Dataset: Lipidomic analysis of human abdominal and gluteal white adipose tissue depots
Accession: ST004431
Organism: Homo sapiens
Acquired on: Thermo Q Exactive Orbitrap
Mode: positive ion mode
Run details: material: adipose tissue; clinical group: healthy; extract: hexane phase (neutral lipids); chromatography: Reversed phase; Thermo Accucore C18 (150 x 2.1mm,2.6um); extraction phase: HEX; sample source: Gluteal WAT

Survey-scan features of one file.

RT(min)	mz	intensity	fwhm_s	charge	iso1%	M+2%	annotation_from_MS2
10.63	723.5110	1.9e7	13	1	50	15
10.63	764.5741	3.9e6	13	1	59	17
10.68	610.1851	6.4e6	13	1	54	34
10.81	608.5261	2.7e6	16	1	42	-
11.04	634.5418	1.9e6	19	1	42	-
11.08	560.4719	3.1e6	16	1	36	5
11.08	553.3701	2.5e6	16	1	33	10
11.13	537.3960	1.8e7	16	1	34	4
11.13	532.4409	8.8e6	13	1	34	4
11.13	515.4141	2.9e6	16	-	-	-
11.75	684.2045	9.3e6	13	1	64	49
11.75	537.5369	8.9e6	13	1	38	7
11.75	559.5187	5.7e6	13	1	37	7
11.98	610.5416	9.3e6	13	-	-	-
12.02	679.4319	1.3e7	11	1	46	11
12.02	724.4897	5.7e6	11	1	51	13
12.02	717.3877	2.9e6	11	1	47	16
12.06	589.4814	7.2e6	13	1	38	8	C35H66O5 [M+Na]+
12.06	584.5261	5.2e6	13	1	39	7	DG 32:1, C35H66O5 [M+NH4]+
12.11	563.4658	1.9e6	11	1	39	-
12.15	383.2048	3.5e6	182	1	20	-
12.20	636.5573	1.6e7	13	1	43	11	DG 36:3, C39H70O5 [M+NH4]+
12.20	641.5124	1.0e7	13	1	43	9
12.20	657.4867	2.0e6	13	1	41	-
12.29	610.5419	1.4e7	13	1	42	9
12.29	615.4970	1.2e7	11	1	41	9
12.29	631.4705	2.2e6	11	1	37	-
12.33	624.2373	8.8e6	13	1	59	41
12.96	548.5051	4.5e7	13	1	39	8
12.96	569.4341	1.3e7	13	1	39	9
12.96	553.4601	3.6e6	13	1	37	8
12.96	576.5360	3.5e6	13	1	38	9
12.96	475.4157	3.1e6	13	1	36	-
13.00	758.2230	7.1e6	13	1	69	54
13.04	413.2671	4.0e6	179	-	-	-
13.36	565.5678	1.7e7	13	1	38	8
13.36	587.5497	6.7e6	13	1	40	8
13.36	610.6258	1.9e6	13	1	39	6
13.40	638.5730	2.1e7	13	1	43	10	DG 36:2, C39H72O5 [M+NH4]+
13.40	643.5280	1.7e7	13	1	42	10	C39H72O5 [M+Na]+
13.40	659.5018	2.8e6	13	1	43	-	C39H72KO5+
13.44	662.5725	2.4e6	13	1	49	-	C41H76NO5+
13.44	339.2896	2.1e6	19	1	20	-	C21H39O3+
13.44	667.5281	1.9e6	13	1	45	-
13.49	617.5125	3.0e7	11	1	40	9	C37H70O5 [M+Na]+
13.49	612.5576	2.5e7	11	1	41	9	DG 34:1, C37H70O5 [M+NH4]+
13.49	633.4862	4.5e6	11	1	41	11
13.49	577.5194	2.0e6	11	1	42	-	C37H69O4+
13.49	661.5201	1.9e6	11	1	37	-
13.58	698.2562	1.3e7	14	1	68	50
13.63	591.4972	2.2e6	13	1	40	-
13.76	628.5525	1.8e6	32	1	43	10	TG 34:0, C37H70O6 [M+NH4]+
13.81	680.5838	7.2e6	16	1	44	12	TG 38:2, C41H74O6 [M+NH4]+
13.81	391.2848	6.2e6	247	1	27	-
13.81	654.5682	3.9e6	21	1	43	10	TG 36:1, C39H72O6 [M+NH4]+
13.89	706.5993	2.2e6	27	1	45	-	TG 40:3, C43H76O6 [M+NH4]+
13.89	792.6728	1.7e6	24	1	54	20	C48H90NO7+
13.94	578.5885	2.3e6	13	1	43	9	C38H76NO2+
14.03	766.6568	1.7e6	29	1	57	13
14.16	832.2414	2.9e6	13	1	78	65
14.20	647.4600	1.9e8	11	1	45	11
14.65	413.2670	4.1e6	139	-	-	-
14.74	772.2754	1.0e7	13	1	74	59
14.83	682.5993	5.3e6	45	1	44	13	TG 38:1, C41H76O6 [M+NH4]+
14.83	687.5547	3.7e6	45	1	44	10	C41H76O6 [M+Na]+
14.83	661.5394	2.0e6	19	1	42	10	C39H74NaO6+
14.87	656.5834	3.1e6	19	1	43	10	TG 36:0, C39H74O6 [M+NH4]+
14.92	593.5993	5.2e6	13	1	39	9
14.92	632.6353	2.7e6	13	1	45	-	C42H82NO2+
14.92	615.5812	2.6e6	13	1	43	9
14.96	645.5441	1.6e6	13	1	47	-
14.96	640.5888	1.6e6	13	1	44	-	DG 36:1, C39H74O5 [M+NH4]+
15.10	708.6149	8.5e6	32	1	48	15	TG 40:2, C43H78O6 [M+NH4]+
15.10	713.5701	5.5e6	29	1	49	13	C43H78NaO6+
15.23	734.6305	5.8e6	29	1	49	21	TG 42:3, C45H80O6 [M+NH4]+
15.23	739.5858	3.7e6	29	1	48	12
15.27	760.6460	3.7e6	27	1	52	25	TG 44:4, C47H82O6 [M+NH4]+
15.27	765.6015	2.3e6	27	1	57	-
15.36	606.6196	4.7e6	13	1	42	9	C40H80NO2+
15.36	628.6015	1.8e6	13	1	47	12
15.45	786.6620	2.7e6	24	1	58	-	TG 46:5, C49H84O6 [M+NH4]+
15.45	791.6175	1.8e6	24	1	54	-
15.81	846.2940	7.8e6	11	1	82	68
15.99	838.7482	2.1e6	43	1	55	17
15.99	620.6349	1.7e6	13	1	46	-	C41H82NO2+
16.12	710.6301	3.1e7	35	1	49	14	TG 40:1, C43H80O6 [M+NH4]+
16.12	715.5853	1.4e7	21	1	50	13	C43H80O6 [M+Na]+
16.12	731.5593	2.7e6	19	1	46	16
16.17	684.6144	1.5e7	16	1	46	11	TG 38:0, C41H78O6 [M+NH4]+
16.17	689.5697	6.2e6	19	1	48	11	C41H78NaO6+
16.17	867.7050	5.7e6	24	1	58	-
16.17	932.7912	2.3e6	22	1	61	31
16.17	812.6779	2.2e6	46	1	54	-	TG 48:6, C51H86O6 [M+NH4]+
16.17	739.6604	1.6e6	35	1	25	9	C44H87N2O6+
16.21	862.7499	7.9e6	35	1	61	-
16.25	914.7810	6.8e6	19	1	62	-
16.25	919.7364	4.8e6	19	1	61	-
16.25	769.6227	2.4e6	41	-	-	-
16.25	838.6923	1.9e6	41	1	56	-
16.25	784.5944	1.8e6	41	-	-	-
16.30	764.6701	7.2e6	38	1	32	7
16.30	836.7341	3.6e6	21	1	57	-
16.30	906.7755	3.5e6	22	1	62	21
16.30	841.6887	2.5e6	24	1	54	-
16.35	893.7207	8.0e6	41	1	61	-	C55H98NaO7+
16.39	736.6457	4.7e7	27	1	49	15
16.39	741.6008	1.8e7	30	1	49	14
16.39	888.7654	1.1e7	41	1	57	-	C55H102NO7+
16.39	757.5749	3.6e6	30	1	52	18
16.48	788.6767	4.3e7	22	1	54	18	TG 46:4, C49H86O6 [M+NH4]+
16.48	793.6319	1.6e7	22	1	52	15	C49H86NaO6+
16.48	809.6065	3.5e6	22	1	52	20
16.62	762.6612	4.5e7	35	1	52	-	TG 44:3, C47H84O6 [M+NH4]+
16.62	814.6924	3.6e7	22	1	56	-	TG 48:5, C51H88O6 [M+NH4]+
16.62	767.6164	1.7e7	41	1	53	-	C47H84NaO6+
16.62	819.6476	1.4e7	22	1	60	16	C51H88NaO6+
16.62	634.6503	4.0e6	11	1	47	12	C42H84NO2+
16.62	783.5909	3.5e6	41	-	-	-
16.62	835.6221	3.2e6	22	1	57	-
16.62	843.7252	1.6e6	35	-	-	-
16.71	812.6770	2.2e6	16	1	55	-	C51H86O6 [M+NH4]+
16.75	724.6458	6.7e6	22	1	48	13	TG 41:1, C44H82O6 [M+NH4]+
16.75	920.3119	5.0e6	14	1	90	77
16.80	729.6011	3.0e6	19	1	53	12
16.85	776.6770	6.7e6	43	1	54	-	TG 45:3, C48H86O6 [M+NH4]+
16.85	781.6326	2.8e6	30	1	56	15
16.85	698.6299	2.7e6	19	1	49	11	C42H84NO6+
16.89	750.6615	7.2e6	35	1	52	-	TG 43:2, C46H84O6 [M+NH4]+
16.89	755.6168	3.1e6	33	1	54	14	C46H84O6 [M+Na]+
16.94	845.6635	7.2e6	38	1	60	21	C53H90O6 [M+Na]+
16.98	840.7080	1.8e7	56	1	57	-	TG 50:6, C53H90O6 [M+NH4]+
16.98	897.7494	6.9e6	29	1	58	19
17.03	699.5968	4.8e6	13	1	47	12
17.03	897.6950	4.6e6	16	1	61	24
17.03	869.7215	4.2e6	40	1	59	-	C53H98NaO7+
17.03	721.5786	2.5e6	11	1	44	-
17.07	866.7778	5.6e6	42	1	54	16
17.07	871.6790	5.0e6	30	1	61	21
17.07	871.7346	3.2e6	19	1	59	15
17.16	921.7516	1.0e7	19	1	61	-
17.16	802.6925	5.6e6	35	1	58	-	TG 47:4, C50H88O6 [M+NH4]+
17.16	828.7076	3.7e6	50	1	56	-	TG 49:5, C52H90O6 [M+NH4]+
17.16	838.7488	2.6e6	24	1	55	-
17.20	769.6321	3.0e7	32	1	50	14
17.20	916.7966	2.4e7	19	1	62	-
17.20	785.6068	5.8e6	32	1	48	15
17.29	866.7236	2.1e7	43	1	60	-	TG 52:7, C55H92O6 [M+NH4]+
17.29	743.6167	2.0e7	18	1	48	16
17.29	895.7360	1.4e7	24	1	63	-
17.29	759.5906	3.5e6	16	1	45	14
17.34	738.6616	1.9e8	18	1	50	14	TG 42:1, C45H84O6 [M+NH4]+
17.34	890.7811	4.3e7	18	1	60	-	C55H104NO7+
17.34	795.6474	3.1e7	26	1	54	16	C49H88O6 [M+Na]+
17.34	811.6224	5.9e6	26	1	56	22
17.34	519.4414	1.9e6	24	1	36	-
17.34	493.4258	1.9e6	21	1	32	-
17.38	790.6925	3.6e8	21	1	55	17	TG 46:3, C49H88O6 [M+NH4]+
17.38	892.7390	2.3e7	39	1	61	-	TG 54:8, C57H94O6 [M+NH4]+
17.42	764.6771	2.9e8	29	1	53	15
17.42	712.6458	8.2e7	13	1	49	13	TG 40:0, C43H82O6 [M+NH4]+
17.42	717.6008	6.9e6	13	1	48	12	C43H82O6 [M+Na]+
17.42	816.7880	2.5e6	31	1	56	-
17.42	467.4101	1.9e6	16	1	31	-
17.42	834.7176	1.7e6	34	1	57	-
17.42	930.8124	1.7e6	16	1	71	-
17.42	816.7722	1.6e6	31	-	-	-
17.47	816.7081	3.7e8	34	1	57	18
17.47	821.6629	2.8e7	34	1	59	18
17.47	864.7653	9.3e6	45	1	57	-	C53H102NO7+
17.47	837.6385	5.8e6	34	1	54	26
17.47	800.6772	1.8e6	13	1	43	-	C50H90NO6+
17.51	919.7579	1.2e7	31	-	-	-
17.56	994.3301	3.3e6	11	1	97	89
17.56	854.7238	3.2e6	55	1	67	-	TG 51:6, C54H92O6 [M+NH4]+
17.56	923.7098	1.8e6	31	1	69	-
17.60	880.7166	3.0e7	13	1	63	21
17.60	848.6819	1.4e7	31	-	-	-
17.60	864.6557	3.1e6	29	-	-	-
17.60	904.7951	3.0e6	24	1	59	-	C56H106NO7+
17.60	885.6704	2.2e6	13	1	70	-
17.60	863.6914	2.1e6	10	1	65	17
17.60	842.8074	1.7e6	29	1	62	-
17.64	906.8100	2.0e6	29	1	52	-
17.73	868.7394	2.8e8	36	1	60	-
17.73	842.7236	2.8e8	29	1	59	-	TG 50:5, C53H92O6 [M+NH4]+
17.73	873.6943	2.5e7	36	-	-	-
17.73	847.6787	2.5e7	31	-	-	-	C53H92NaO6+
17.73	889.6689	5.0e6	34	1	63	-
17.73	863.6533	4.9e6	31	-	-	-
17.73	860.7338	1.8e6	26	1	58	-
17.77	918.7544	1.9e7	31	-	-	-	TG 56:9, C59H96O6 [M+NH4]+
17.77	878.7795	2.3e6	37	1	60	-	C54H104NO7+
17.82	778.6929	5.2e7	29	1	56	16	TG 45:2, C48H88O6 [M+NH4]+
17.82	840.7085	1.2e7	13	1	58	-	TG 50:6, C53H90O6 [M+NH4]+
17.86	894.7550	2.2e8	34	1	62	22
17.90	752.6771	3.9e7	18	1	53	14	TG 43:1, C46H86O6 [M+NH4]+
17.90	899.7099	2.2e7	29	1	65	21
17.90	757.6325	4.8e6	18	1	44	13	C46H86NaO6+
17.90	886.7463	2.1e6	44	1	60	-
17.90	944.8261	1.7e6	31	1	64	-
17.95	830.7239	4.1e7	34	1	57	20	TG 49:4, C52H92O6 [M+NH4]+
17.95	944.7702	1.0e7	26	1	73	-	TG 58:10, C61H98O6 [M+NH4]+
17.95	835.6792	4.6e6	29	1	56	20	C52H92O6 [M+Na]+
17.95	915.6838	4.3e6	26	1	70	-
17.99	804.7086	7.0e7	26	1	53	17	TG 47:3, C50H90O6 [M+NH4]+
17.99	726.6615	1.4e7	13	1	53	14	TG 41:0, C44H84O6 [M+NH4]+
17.99	919.8152	1.2e7	42	1	89	-
17.99	809.6641	8.3e6	18	1	53	16
17.99	783.6481	5.4e6	29	1	55	-	C48H88O6 [M+Na]+
17.99	924.7714	4.0e6	23	1	70	-
17.99	731.6177	1.6e6	13	1	55	-
18.03	874.6977	1.5e7	36	1	37	-
18.03	880.7389	2.7e6	29	1	72	-
18.03	884.7330	2.3e6	16	1	60	-
18.08	925.7247	4.7e6	23	1	69	24
18.08	861.6950	3.6e6	16	1	56	17
18.08	970.7864	2.1e6	50	1	60	31	C63H104NO6+
18.12	856.7394	3.4e7	29	1	55	-	TG 51:5, C54H94O6 [M+NH4]+
18.12	892.7967	1.9e7	26	1	59	54	C55H106NO7+
18.12	897.7649	1.4e7	36	1	28	24	C56H101N2O6+
18.12	910.7489	2.1e6	13	1	72	-
18.12	906.7551	1.9e6	42	1	63	-	C58H96O6 [M+NH4]+
18.12	949.7904	1.8e6	29	-	-	-
18.16	918.8117	1.8e7	26	-	-	-
18.21	923.7739	7.0e6	39	-	-	-
18.25	823.6788	4.7e7	29	1	57	16
18.25	882.7542	1.7e7	16	1	63	-	TG 53:6, C56H96O6 [M+NH4]+
18.25	839.6519	7.6e6	23	1	56	26
18.25	891.6669	3.7e6	18	-	-	-
18.25	862.7475	2.7e6	16	1	59	-	C53H100NO7+
18.29	797.6636	3.0e7	24	1	51	17
18.29	813.6381	3.8e6	29	1	55	22
18.29	792.7700	3.5e6	29	1	56	-
18.29	575.5047	2.8e6	13	1	38	-
18.34	792.7089	7.7e8	26	1	56	16
18.34	547.4727	6.8e6	26	1	46	-	C35H63O4+
18.34	932.8299	3.1e6	16	1	69	-
18.34	493.4255	2.9e6	24	-	-	-	C31H57O4+
18.38	844.7396	1.2e9	34	1	59	18	TG 50:4, C53H94O6 [M+NH4]+
18.38	849.6946	3.7e7	37	1	59	18	C53H94NaO6+
18.38	865.6667	5.1e6	39	1	62	-
18.38	836.7364	2.8e6	16	1	54	-
18.38	917.6781	2.5e6	13	1	53	-
18.42	818.7244	1.2e9	31	1	57	17
18.42	521.4572	6.1e6	21	1	33	-	C33H62O5 [M+H-H2O]+
18.42	519.4412	3.4e6	26	1	37	-	C33H59O4+
18.42	549.4893	2.9e6	16	1	41	-
18.42	844.6076	1.6e6	29	-	-	-
18.47	766.6931	4.0e8	16	1	52	14	TG 44:1, C47H88O6 [M+NH4]+
18.47	771.6475	1.1e7	18	1	54	16	C47H88O6 [M+Na]+
18.47	818.8053	7.8e6	31	1	58	-
18.47	818.6444	7.5e6	29	1	62	-
18.47	818.6607	6.4e6	31	1	54	-
18.47	573.4881	3.8e6	18	1	40	-
18.47	906.8088	3.5e6	13	1	76	-
18.51	818.7883	3.4e6	34	1	81	-
18.51	818.6204	2.4e6	26	-	-	-
18.51	827.7100	1.8e6	21	-	-	-
18.51	766.7510	1.6e6	16	-	-	-
18.55	870.6674	6.5e6	37	1	59	-
18.55	870.6851	5.5e6	34	1	46	-
18.55	495.4419	3.1e6	13	1	28	-
18.55	523.4724	1.9e6	13	-	-	-
18.55	545.4574	1.7e6	21	1	46	-
18.60	870.7552	9.8e8	37	1	61	-	TG 52:5, C55H96O6 [M+NH4]+
18.60	740.6773	1.1e8	16	1	52	13
18.60	745.6320	3.9e6	13	1	50	-
18.60	871.8287	2.5e6	29	-	-	-
18.64	870.8437	6.1e6	37	1	58	-
18.64	870.8687	1.9e6	39	-	-	-
18.64	853.7311	1.8e6	16	-	-	-
18.64	945.7774	1.6e6	10	-	-	-
18.69	587.5542	1.9e6	10	-	-	-
18.73	896.6788	7.4e6	21	1	57	-
18.73	896.8443	5.3e6	18	-	-	-
18.73	870.8258	3.8e6	37	-	-	-
18.73	914.7807	2.6e6	34	1	56	50
18.77	896.7704	1.0e9	21	1	63	22	TG 54:6, C57H98O6 [M+NH4]+
18.77	901.7252	3.3e7	21	1	57	19	C57H98O6 [M+Na]+
18.77	917.7016	5.1e6	21	-	-	-
18.82	946.7860	3.7e7	18	1	66	-
18.82	908.7710	6.7e6	37	1	67	-	TG 55:7, C58H98O6 [M+NH4]+
18.82	969.7182	1.7e6	34	1	85	-
18.86	972.7998	4.1e6	24	1	75	-	TG 60:10, C63H102O6 [M+NH4]+
18.86	888.7664	3.8e6	16	1	53	-	C55H98O7 [M+NH4]+
18.90	806.7246	2.1e8	26	1	55	17	TG 47:2, C50H92O6 [M+NH4]+
18.90	875.7098	2.9e7	47	1	67	-	C55H96O6 [M+Na]+
18.90	811.6802	8.6e6	24	1	50	-	C50H92O6 [M+Na]+
18.90	891.6860	4.7e6	37	1	55	-
18.95	868.7395	2.0e7	16	1	58	-	TG 52:6, C55H94O6 [M+NH4]+
18.99	920.7704	8.7e7	16	1	68	-
18.99	925.7254	3.4e6	16	1	72	-
19.03	832.7403	3.0e8	24	1	59	18	TG 49:3, C52H94O6 [M+NH4]+
19.03	780.7088	1.0e8	18	1	55	16	TG 45:1, C48H90O6 [M+NH4]+
19.03	785.6626	4.6e6	18	1	56	17	C48H90NaO6+
19.08	837.6948	1.2e7	18	1	57	17
19.08	900.7902	1.1e7	13	-	-	-
19.08	912.7619	3.2e6	13	1	49	-
19.12	858.7555	2.5e8	26	1	60	19	TG 51:4, C54H96O6 [M+NH4]+
19.12	884.7709	1.3e8	18	1	61	21
19.12	863.7108	1.1e7	24	1	64	16	C54H96O6 [M+Na]+
19.12	889.7273	5.4e6	18	1	66	20
19.12	918.7052	3.2e6	13	-	-	-
19.12	804.7793	2.6e6	13	-	-	-	C52H102NO4+
19.12	904.7391	2.0e6	16	-	-	-
19.17	948.8014	8.8e7	13	1	66	25
19.17	754.6930	3.2e7	13	1	52	16	TG 43:0, C46H88O6 [M+NH4]+
19.17	953.7544	3.1e6	10	1	73	-
19.17	943.7145	2.8e6	16	-	-	-
19.17	920.8258	2.2e6	21	-	-	-
19.17	759.6505	1.6e6	13	-	-	-	C46H88NaO6+
19.21	922.7861	4.5e8	16	1	65	24	TG 56:7, C59H100O6 [M+NH4]+
19.21	927.7411	1.5e7	16	1	71	20	C59H100O6 [M+Na]+
19.21	910.7858	1.1e7	16	1	60	-	TG 55:6, C58H100O6 [M+NH4]+
19.21	934.7867	5.5e6	13	1	59	-	TG 57:8, C60H100O6 [M+NH4]+
19.21	974.8179	2.3e6	21	1	74	38	TG 60:9, C63H104O6 [M+NH4]+
19.25	919.6963	2.7e6	16	1	55	-
19.30	846.7559	2.5e9	29	1	59	18	TG 50:3, C53H96O6 [M+NH4]+
19.30	851.7099	5.5e7	13	1	59	16	C53H96O6 [M+Na]+
19.30	867.6823	5.5e6	13	1	63	39
19.30	847.6259	2.1e6	10	-	-	-
19.34	575.5040	9.2e6	18	1	44	-
19.34	547.4730	8.4e6	23	1	46	-	C35H63O4+
19.38	603.5350	2.1e6	13	1	35	-	C39H72O5 [M+H-H2O]+
19.38	830.7300	1.8e6	34	-	-	-
19.43	872.7709	2.4e9	13	1	60	19
19.43	820.7404	1.4e9	31	1	56	17	TG 48:2, C51H94O6 [M+NH4]+
19.43	825.6948	1.6e7	16	1	55	17	C51H94O6 [M+Na]+
19.43	521.4575	6.1e6	24	1	34	-	C33H62O5 [M+H-H2O]+
19.43	841.6670	2.2e6	31	-	-	-
19.47	820.8668	1.6e6	18	-	-	-
19.51	601.5192	4.5e6	18	1	45	-	C39H70O5 [M+H-H2O]+
19.56	549.4886	7.3e6	18	1	37	10	C35H66O5 [M+H-H2O]+
19.56	898.7122	6.2e6	24	1	60	-
19.56	898.6670	2.9e6	26	-	-	-
19.56	577.5204	2.1e6	16	-	-	-
19.56	495.4413	2.0e6	26	-	-	-
19.56	898.9300	1.7e6	13	-	-	-
19.60	898.7860	1.4e9	24	1	62	20	TG 54:5, C57H100O6 [M+NH4]+
19.60	794.7245	4.1e8	16	1	56	16
19.60	903.7416	1.6e7	39	1	59	-	C57H100O6 [M+Na]+
19.60	846.8235	6.8e6	16	1	72	-
19.60	573.4887	4.0e6	24	1	44	-
19.60	829.7288	2.9e6	16	-	-	-	C53H97O6+
19.60	846.8882	2.0e6	26	-	-	-
19.60	919.7180	1.9e6	34	-	-	-
19.65	799.6779	4.9e6	24	1	50	-
19.73	872.8419	9.9e6	24	1	61	-
19.73	910.7873	7.3e6	31	-	-	-	TG 55:6, C58H100O6 [M+NH4]+
19.73	523.4735	4.4e6	16	1	46	-	C33H64O5 [M+H-H2O]+
19.73	599.5047	3.4e6	21	1	34	-
19.73	881.7624	1.9e6	29	1	85	-
19.77	768.7089	1.2e8	16	1	56	14
19.77	948.8020	2.9e7	16	1	57	-
19.77	856.7530	2.4e6	26	1	53	-
19.77	773.6690	2.3e6	13	1	52	-
19.77	877.7832	2.2e6	16	-	-	-
19.77	974.8210	1.8e6	18	-	-	-	C63H108NO6+
19.82	885.7743	6.2e6	26	-	-	-
19.86	877.7259	3.5e7	23	1	55	-
19.86	893.7019	4.0e6	26	1	59	33
19.86	806.7210	2.6e6	21	1	50	-	TG 47:2, C50H92O6 [M+NH4]+
19.91	922.7860	1.4e8	13	1	67	-
19.91	927.7416	3.8e6	13	1	71	-
19.99	834.7561	6.9e8	13	1	58	18	TG 49:2, C52H96O6 [M+NH4]+
19.99	886.7862	4.0e8	18	1	63	21	TG 53:4, C56H100O6 [M+NH4]+
19.99	782.7246	2.6e7	16	1	55	-	TG 45:0, C48H92O6 [M+NH4]+
19.99	839.7106	1.7e7	16	1	57	18
19.99	891.7408	9.3e6	16	1	56	22
19.99	835.6772	2.5e6	13	-	-	-
19.99	835.6933	2.0e6	13	-	-	-
19.99	535.4728	1.9e6	21	1	43	-
19.99	855.6864	1.9e6	13	1	72	24	C52H96KO6+
20.04	780.7069	2.3e6	13	1	45	-	TG 45:1, C48H90O6 [M+NH4]+
20.08	896.7705	2.4e7	13	1	68	-	TG 54:6, C57H98O6 [M+NH4]+
20.08	860.7025	4.3e6	13	1	55	-
20.08	561.4888	1.6e6	23	1	37	-	C36H65O4+
20.12	860.7714	8.4e8	16	1	59	19	TG 51:3, C54H98O6 [M+NH4]+
20.12	808.7402	3.1e8	13	1	56	17
20.12	950.8172	1.3e8	18	1	65	25	TG 58:7, C61H104O6 [M+NH4]+
20.12	865.7261	2.2e7	16	1	63	18	C54H98O6 [M+Na]+
20.12	936.8021	5.5e6	18	1	74	-	TG 57:7, C60H102O6 [M+NH4]+
20.12	955.7732	3.6e6	16	1	57	-	C61H104NaO6+
20.12	563.5041	2.5e6	18	1	47	-	C36H68O5 [M+H-H2O]+
20.12	881.6992	2.3e6	16	1	70	-	C54H98KO6+
20.17	912.8020	4.1e7	18	1	63	23	TG 55:5, C58H102O6 [M+NH4]+
20.17	929.7564	2.0e7	16	1	70	20
20.17	813.6954	9.2e6	13	1	54	18
20.17	976.8317	4.9e6	18	1	85	-	TG 60:8, C63H106O6 [M+NH4]+
20.17	924.8789	3.2e6	16	-	-	-
20.17	945.7330	2.4e6	13	1	71	-
20.17	391.2848	1.7e6	31	1	30	-
20.17	924.9261	1.6e6	10	-	-	-
20.21	924.8018	7.6e8	16	1	64	22	TG 56:6, C59H102O6 [M+NH4]+
20.21	938.8154	4.2e6	18	1	71	27	TG 57:6, C60H104O6 [M+NH4]+
20.25	784.7321	4.5e6	10	1	23	-
20.25	947.7304	2.7e6	10	-	-	-
20.30	879.7408	4.0e7	13	1	64	20
20.30	874.9022	7.5e6	16	1	52	-
20.30	895.7160	4.2e6	13	1	49	-
